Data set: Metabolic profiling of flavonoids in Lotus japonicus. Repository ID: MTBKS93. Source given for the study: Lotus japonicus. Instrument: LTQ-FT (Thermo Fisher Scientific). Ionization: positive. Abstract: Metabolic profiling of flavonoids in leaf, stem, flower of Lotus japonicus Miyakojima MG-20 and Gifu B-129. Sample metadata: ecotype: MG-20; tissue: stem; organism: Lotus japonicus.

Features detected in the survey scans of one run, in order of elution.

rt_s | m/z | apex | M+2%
1670 | 238.0874 | 2.8e4 | -
1670 | 884.1614 | 1.7e4 | -
1670 | 386.6072 | 9.7e3 | -
1670 | 440.1485 | 7.6e3 | -
1671 | 955.2376 | 2.7e4 | 17
1671 | 873.1996 | 1.8e4 | 42
1671 | 478.1229 | 1.6e4 | -
1671 | 941.2498 | 1.3e4 | 19
1671 | 467.1598 | 1.1e4 | -
1671 | 970.2011 | 1.0e4 | -
1671 | 1067.4218 | 1.0e4 | -
1671 | 936.2649 | 9.5e3 | -
1671 | 562.0786 | 9.3e3 | -
1671 | 865.2049 | 9.3e3 | -
1671 | 961.2552 | 9.3e3 | -
1671 | 370.1707 | 8.7e3 | -
1671 | 551.3512 | 8.0e3 | -
1671 | 812.9902 | 7.7e3 | -
1671 | 833.2684 | 7.5e3 | -
1672 | 566.0852 | 2.7e4 | -
1672 | 481.1236 | 1.7e4 | -
1672 | 707.1939 | 1.4e4 | -
1672 | 489.6030 | 9.6e3 | -
1672 | 567.0685 | 9.0e3 | -
1673 | 554.0956 | 2.2e4 | -
1673 | 674.1301 | 1.2e4 | -
1673 | 543.1020 | 9.1e3 | -
1673 | 1039.4851 | 9.1e3 | -
1673 | 769.2613 | 8.3e3 | 59
1676 | 249.2059 | 2.1e4 | -
1676 | 235.1803 | 2.0e4 | -
1676 | 309.9975 | 1.3e4 | -
1676 | 380.0321 | 1.0e4 | -
1676 | 861.2987 | 8.1e3 | -
1676 | 376.0379 | 2.9e4 | -
1676 | 901.2305 | 2.2e4 | 46
1676 | 893.2359 | 9.6e3 | -
1676 | 856.3437 | 9.2e3 | -
1676 | 905.2257 | 7.4e3 | -
1677 | 672.1326 | 8.5e3 | -
1679 | 398.2020 | 2.4e4 | -
1679 | 443.0888 | 1.3e4 | -
1679 | 403.1572 | 1.3e4 | -
1679 | 308.0005 | 1.6e4 | -
1679 | 445.0857 | 9.1e3 | -
1681 | 309.9975 | 1.4e4 | -
1684 | 308.0004 | 1.3e4 | -
1686 | 249.2058 | 1.5e4 | -
1687 | 497.1358 | 7.4e3 | -
1688 | 411.1988 | 1.6e4 | -
1688 | 706.3277 | 7.8e3 | -
1689 | 913.2598 | 1.2e4 | -
1690 | 308.0003 | 1.1e4 | -
1693 | 561.8391 | 1.9e4 | -
1693 | 496.1632 | 1.3e4 | -
1693 | 561.8310 | 8.2e3 | -
1695 | 308.0004 | 1.4e4 | 98
1696 | 616.1438 | 1.4e4 | -
1698 | 249.2058 | 2.0e4 | -
1699 | 235.1803 | 2.0e4 | -
1704 | 914.2484 | 1.2e4 | -
1707 | 271.1878 | 2.2e4 | -
1713 | 582.2754 | 1.1e4 | -
1716 | 422.1954 | 2.9e4 | -
1716 | 688.2806 | 9.9e3 | -
1718 | 249.2058 | 2.0e4 | -
1719 | 611.1603 | 1.8e4 | -
1719 | 308.0003 | 1.8e4 | -
1719 | 519.0807 | 9.0e3 | -
1719 | 791.1366 | 8.7e3 | -
1720 | 812.9897 | 2.0e4 | -
1720 | 346.0075 | 1.5e4 | -
1720 | 681.1655 | 1.2e4 | -
1720 | 377.0430 | 9.6e3 | -
1720 | 551.1825 | 7.6e3 | -
1721 | 818.9811 | 2.7e4 | -
1721 | 820.9782 | 7.9e3 | -
1722 | 378.0349 | 3.0e4 | -
1722 | 525.0980 | 1.4e4 | -
1722 | 492.1709 | 9.5e3 | -
1722 | 258.0968 | 8.0e3 | -
1723 | 376.0379 | 3.0e4 | -
1723 | 385.0371 | 2.1e4 | -
1723 | 308.0003 | 1.7e4 | -
1724 | 235.1802 | 2.6e4 | -
1724 | 309.9975 | 2.0e4 | -
1724 | 481.1815 | 1.5e4 | -
1724 | 387.0340 | 1.3e4 | -
1724 | 620.1387 | 1.1e4 | -
1725 | 249.2057 | 1.6e4 | -
1725 | 777.1178 | 1.0e4 | -
1725 | 380.0703 | 9.8e3 | -
1726 | 500.6089 | 3.1e4 | -
1726 | 543.0369 | 2.1e4 | 54
1726 | 584.0739 | 1.2e4 | -
1726 | 547.0323 | 7.7e3 | -
1727 | 344.0106 | 2.6e4 | -
1727 | 491.2120 | 2.2e4 | -
1727 | 628.1980 | 2.0e4 | -
1727 | 540.6119 | 1.6e4 | -
1727 | 271.5240 | 1.2e4 | -
1727 | 500.0987 | 9.2e3 | -
1727 | 389.0328 | 8.8e3 | -
1727 | 387.2011 | 7.5e3 | -
1728 | 534.0452 | 2.9e4 | -
1728 | 711.2124 | 2.5e4 | -
1728 | 743.1656 | 7.6e3 | -
1728 | 686.0943 | 7.4e3 | -
1729 | 263.0524 | 2.8e4 | -
1729 | 787.1050 | 2.1e4 | -
1729 | 258.0970 | 1.7e4 | -
1729 | 481.1337 | 1.4e4 | -
1729 | 1103.7006 | 1.3e4 | -
1729 | 856.2857 | 1.1e4 | -
1729 | 377.0433 | 1.0e4 | -
1729 | 304.6402 | 1.0e4 | -
1730 | 348.0063 | 9.9e3 | -
1730 | 241.0679 | 9.1e3 | -
1731 | 687.0944 | 1.6e4 | -
1731 | 765.1610 | 1.3e4 | -
1731 | 586.0708 | 7.9e3 | -
1731 | 534.0553 | 7.8e3 | -
1732 | 308.0005 | 2.0e4 | -
1732 | 786.1096 | 1.6e4 | -
1732 | 420.1798 | 1.5e4 | -
1732 | 498.1603 | 1.4e4 | -
1732 | 582.2751 | 9.6e3 | -
1732 | 379.0383 | 7.6e3 | -
1733 | 819.9846 | 9.6e3 | -
1733 | 379.1108 | 1.3e4 | -
1734 | 235.1802 | 2.0e4 | -
1734 | 609.2672 | 1.8e4 | -
1734 | 638.1494 | 1.7e4 | -
1734 | 521.2203 | 1.3e4 | -
1734 | 380.0320 | 1.1e4 | -
1734 | 441.1865 | 1.0e4 | -
1734 | 304.6409 | 9.7e3 | -
1734 | 845.2332 | 8.8e3 | -
1734 | 252.4065 | 7.7e3 | -
1734 | 1051.1997 | 7.7e3 | -
1735 | 516.2649 | 2.1e4 | -
1735 | 479.1309 | 1.2e4 | -
1735 | 760.2267 | 1.0e4 | -
1735 | 733.1630 | 8.8e3 | -
1736 | 461.1628 | 2.4e4 | -
1736 | 741.1573 | 2.3e4 | 52
1736 | 249.2058 | 1.9e4 | -
1736 | 308.0004 | 1.8e4 | -
1736 | 745.1535 | 1.3e4 | -
1738 | 511.1920 | 1.2e4 | -
1739 | 478.1917 | 2.0e4 | -
1739 | 249.2058 | 1.9e4 | -
1740 | 693.1732 | 2.0e4 | -
1740 | 681.1836 | 1.8e4 | -
1740 | 374.1438 | 1.8e4 | -
1740 | 409.1775 | 1.3e4 | -
1741 | 665.2112 | 1.0e4 | -
1741 | 659.0948 | 9.6e3 | -
1741 | 671.2283 | 7.7e3 | -
1742 | 308.0004 | 1.4e4 | -
1742 | 661.0914 | 8.3e3 | -
1743 | 404.2224 | 1.5e4 | -
1744 | 805.2253 | 2.1e4 | 44
1744 | 784.2799 | 1.7e4 | -
1744 | 591.1836 | 1.7e4 | -
1744 | 379.0997 | 1.6e4 | -
1744 | 1063.1914 | 8.8e3 | -
1744 | 797.2317 | 7.4e3 | -
1745 | 1205.3252 | 2.6e4 | 51
1745 | 1059.1947 | 2.2e4 | 55
1745 | 1197.3308 | 1.5e4 | -
1745 | 495.1203 | 1.4e4 | -
1745 | 758.1860 | 1.3e4 | -
1745 | 1051.2001 | 1.2e4 | -
1745 | 599.1694 | 1.1e4 | -
1746 | 252.7397 | 2.0e4 | -
1746 | 969.2889 | 1.8e4 | -
1746 | 603.1669 | 1.6e4 | -
1746 | 604.1646 | 1.2e4 | -
1746 | 919.2715 | 1.1e4 | -
1746 | 603.2912 | 1.1e4 | -
1746 | 297.5833 | 1.0e4 | -
1746 | 1165.3943 | 9.4e3 | -
1747 | 1175.2425 | 2.7e4 | 57
1747 | 973.3081 | 1.7e4 | -
1747 | 1167.2479 | 1.3e4 | -
1747 | 389.5963 | 1.2e4 | -
1747 | 744.2164 | 8.0e3 | -
1747 | 769.2389 | 7.7e3 | -
1747 | 216.5573 | 7.3e3 | -
1748 | 271.1879 | 2.5e4 | -
1748 | 389.6009 | 2.3e4 | -
1748 | 784.1784 | 1.9e4 | -
1748 | 855.1085 | 1.7e4 | 93
1748 | 1365.4913 | 1.3e4 | -
1748 | 795.1740 | 9.3e3 | -
1748 | 676.1276 | 8.7e3 | -
1748 | 963.1793 | 7.5e3 | -
1749 | 788.1750 | 1.9e4 | -
1749 | 811.1378 | 1.8e4 | -
1749 | 823.1271 | 1.6e4 | -
1749 | 1154.2971 | 1.5e4 | -
1749 | 418.5997 | 1.5e4 | -
1749 | 308.0006 | 1.5e4 | -
1749 | 672.1329 | 1.4e4 | -
1749 | 869.1323 | 1.3e4 | -
1749 | 780.1822 | 1.3e4 | -
1749 | 859.1029 | 1.2e4 | -
1749 | 801.1823 | 1.0e4 | -
1749 | 810.1300 | 9.9e3 | -
1749 | 857.1427 | 9.7e3 | -
1749 | 818.1322 | 7.9e3 | -
1750 | 430.5831 | 9.7e3 | -
1751 | 422.1954 | 1.0e4 | -
1751 | 841.1706 | 8.3e3 | -
1754 | 469.1679 | 2.1e4 | -
1754 | 464.2124 | 7.4e3 | -
1756 | 308.0004 | 1.4e4 | -
1757 | 561.8310 | 7.8e3 | -
1758 | 521.2015 | 1.5e4 | -
1758 | 561.1938 | 1.3e4 | -
1759 | 556.2385 | 2.1e4 | -
1761 | 249.2059 | 2.2e4 | -
1764 | 743.2024 | 1.4e4 | 21
1766 | 309.9976 | 1.6e4 | -
1770 | 365.1499 | 8.1e3 | -
1772 | 451.0687 | 3.1e4 | 62
1772 | 376.0379 | 3.0e4 | -
1772 | 455.0644 | 1.3e4 | -
1772 | 761.1584 | 1.0e4 | -
1772 | 870.2649 | 8.0e3 | -
1772 | 443.0746 | 7.8e3 | -
1772 | 892.2472 | 1.1e4 | -
1772 | 716.1270 | 7.7e3 | 56
1773 | 307.0923 | 1.7e4 | -
1773 | 749.1691 | 1.5e4 | -
1773 | 348.1287 | 8.9e3 | -
1775 | 308.0004 | 1.3e4 | -
1779 | 249.2058 | 2.2e4 | -
1779 | 409.1831 | 9.2e3 | -
1779 | 627.1551 | 1.6e4 | -
1779 | 309.9975 | 1.5e4 | -
1782 | 235.1803 | 1.8e4 | -
1782 | 903.2867 | 1.5e4 | -
1782 | 443.1309 | 1.5e4 | -
1782 | 948.1732 | 1.3e4 | 52
1782 | 454.1218 | 1.1e4 | -
1782 | 745.3594 | 7.7e3 | -
1783 | 271.1878 | 2.4e4 | -
1783 | 454.1553 | 1.2e4 | -
1783 | 474.5904 | 7.3e3 | -
1783 | 603.2394 | 1.3e4 | -
1787 | 928.2348 | 3.1e4 | -
1787 | 1082.7720 | 2.7e4 | -
1787 | 928.6636 | 2.5e4 | -
1787 | 1082.6049 | 1.8e4 | -
1787 | 928.9494 | 1.1e4 | -
1787 | 927.9490 | 1.1e4 | -
1787 | 1299.3245 | 8.8e3 | -
1788 | 928.3777 | 2.9e4 | -
1788 | 928.5208 | 2.6e4 | -
1788 | 308.0004 | 1.4e4 | -
1788 | 1082.4381 | 8.7e3 | -
1789 | 1083.1061 | 2.2e4 | -
1789 | 928.8066 | 2.1e4 | -
1789 | 377.1454 | 9.1e3 | -
1790 | 837.2779 | 2.5e4 | 9
1790 | 928.0915 | 2.3e4 | -
1790 | 309.9975 | 1.5e4 | -
1790 | 1083.4400 | 1.5e4 | -
1791 | 829.2384 | 9.9e3 | -
1793 | 235.1803 | 1.9e4 | -
1793 | 561.1940 | 8.8e3 | -
1795 | 892.2470 | 2.8e4 | 16
1795 | 556.2387 | 1.1e4 | -
1796 | 307.0921 | 1.1e4 | -
1796 | 521.2015 | 7.6e3 | -
1798 | 380.0321 | 1.1e4 | -
1798 | 551.1098 | 7.5e3 | -
1799 | 308.0004 | 1.6e4 | -
1800 | 603.2393 | 1.1e4 | -
1801 | 249.2058 | 2.1e4 | -
1801 | 307.0923 | 1.4e4 | -
1801 | 651.2490 | 9.6e3 | -
1802 | 271.1877 | 2.1e4 | -
1803 | 378.1183 | 9.5e3 | -
1803 | 606.0798 | 7.7e3 | -
1804 | 562.1527 | 2.0e4 | 8
1804 | 602.0843 | 1.6e4 | 66
1804 | 540.1709 | 1.4e4 | -
1804 | 594.0902 | 8.4e3 | -
1805 | 1127.3070 | 2.6e4 | 19
1805 | 851.2205 | 1.7e4 | -
1806 | 1149.2882 | 1.1e4 | -
1807 | 476.1760 | 2.3e4 | -
1808 | 271.1877 | 2.2e4 | -
1808 | 308.0004 | 1.6e4 | -
1808 | 481.1313 | 1.2e4 | -
1809 | 309.9975 | 1.4e4 | -
1811 | 235.1803 | 1.9e4 | -
1812 | 404.1549 | 1.5e4 | -
1812 | 683.2916 | 1.2e4 | -
1813 | 870.3017 | 8.0e3 | -
1816 | 926.2368 | 1.7e4 | -
1816 | 787.2282 | 1.1e4 | -
1816 | 580.1655 | 9.2e3 | -
1818 | 271.1877 | 2.1e4 | -
1818 | 865.1997 | 8.1e3 | -
1819 | 843.2181 | 2.5e4 | -
1819 | 583.1629 | 1.4e4 | -
1820 | 376.0379 | 2.6e4 | -
1820 | 1065.3062 | 9.9e3 | -
1820 | 557.1868 | 7.7e3 | -
1820 | 647.1061 | 7.3e3 | -
1821 | 562.1528 | 2.4e4 | -
1821 | 635.1165 | 1.1e4 | -
1822 | 643.1108 | 2.1e4 | 60
1822 | 838.3834 | 1.5e4 | -
1822 | 540.1709 | 1.1e4 | -
1822 | 378.1182 | 1.0e4 | -
1823 | 681.2757 | 9.1e3 | -
1823 | 950.2887 | 8.0e3 | -
1824 | 249.2058 | 2.1e4 | -
1824 | 587.2080 | 1.3e4 | -
1824 | 548.1971 | 1.2e4 | -
1824 | 928.3068 | 1.1e4 | -
1825 | 375.1260 | 1.5e4 | -
1825 | 461.0630 | 1.0e4 | -
1826 | 370.1706 | 1.9e4 | -
1827 | 758.2498 | 1.2e4 | -
1829 | 308.0004 | 1.5e4 | -
1830 | 862.2391 | 2.6e4 | 15
1830 | 569.0847 | 8.6e3 | -
1830 | 520.1930 | 8.3e3 | -
1830 | 843.2545 | 7.7e3 | -
1831 | 565.0890 | 2.2e4 | 68
1831 | 235.1802 | 2.0e4 | -
1832 | 271.1877 | 2.4e4 | -
1832 | 249.2058 | 1.9e4 | -
1832 | 503.1908 | 1.4e4 | -
1832 | 1126.6856 | 1.2e4 | -
1832 | 697.1606 | 1.0e4 | -
1832 | 557.0950 | 1.0e4 | -
1833 | 705.2360 | 1.1e4 | -
1833 | 833.1470 | 9.0e3 | -
1834 | 700.2805 | 3.0e4 | -
1834 | 793.2154 | 1.3e4 | -
1834 | 865.1999 | 8.5e3 | -
1835 | 905.1310 | 8.6e3 | -
1836 | 309.9975 | 1.6e4 | -
1837 | 654.2963 | 8.5e3 | -
1837 | 667.2604 | 8.2e3 | -
1839 | 571.2129 | 9.6e3 | -
1839 | 308.0005 | 1.4e4 | -
1841 | 271.1877 | 2.0e4 | -
1841 | 728.2212 | 1.2e4 | -
1845 | 632.2730 | 8.0e3 | -
1846 | 271.1878 | 2.0e4 | -
1847 | 235.1802 | 1.7e4 | -
1847 | 371.2063 | 1.4e4 | -
1847 | 873.2651 | 8.1e3 | -
1849 | 587.2081 | 1.6e4 | -
1849 | 304.6406 | 9.5e3 | -
1849 | 405.2077 | 7.6e3 | -
1850 | 380.0320 | 1.1e4 | -
1851 | 478.9863 | 1.0e4 | -
1851 | 405.2098 | 7.4e3 | -
1852 | 235.1803 | 2.0e4 | -
1852 | 375.1212 | 1.5e4 | -
1853 | 371.1739 | 2.2e4 | -
1853 | 572.1973 | 1.1e4 | -
1853 | 605.2188 | 7.7e3 | -
1854 | 818.9816 | 2.3e4 | -
1854 | 363.6045 | 2.0e4 | -
1854 | 456.0842 | 1.8e4 | -
1854 | 724.2546 | 1.6e4 | -
1854 | 729.2392 | 1.5e4 | -
1854 | 722.3074 | 1.3e4 | -
1854 | 732.2405 | 1.2e4 | -
1854 | 372.1175 | 1.1e4 | -
1854 | 663.2563 | 8.1e3 | 65
1854 | 820.9787 | 8.0e3 | -
1854 | 727.2448 | 7.5e3 | -
1855 | 378.0350 | 3.0e4 | -
1855 | 353.1442 | 3.0e4 | -
1855 | 758.1927 | 2.4e4 | -
1855 | 705.2813 | 2.3e4 | -
1855 | 812.9900 | 1.8e4 | -
1855 | 609.2673 | 1.5e4 | -
1855 | 383.5972 | 1.3e4 | -
1855 | 556.1723 | 1.1e4 | -
1855 | 1119.3313 | 9.7e3 | 55
1855 | 380.1037 | 8.6e3 | -
1855 | 1141.2569 | 7.8e3 | 56
1855 | 384.5963 | 7.5e3 | -
1855 | 460.0799 | 7.4e3 | -
1856 | 548.1861 | 2.9e4 | -
1856 | 749.2450 | 2.8e4 | -
1856 | 335.1336 | 2.7e4 | -
1856 | 370.1660 | 2.5e4 | -
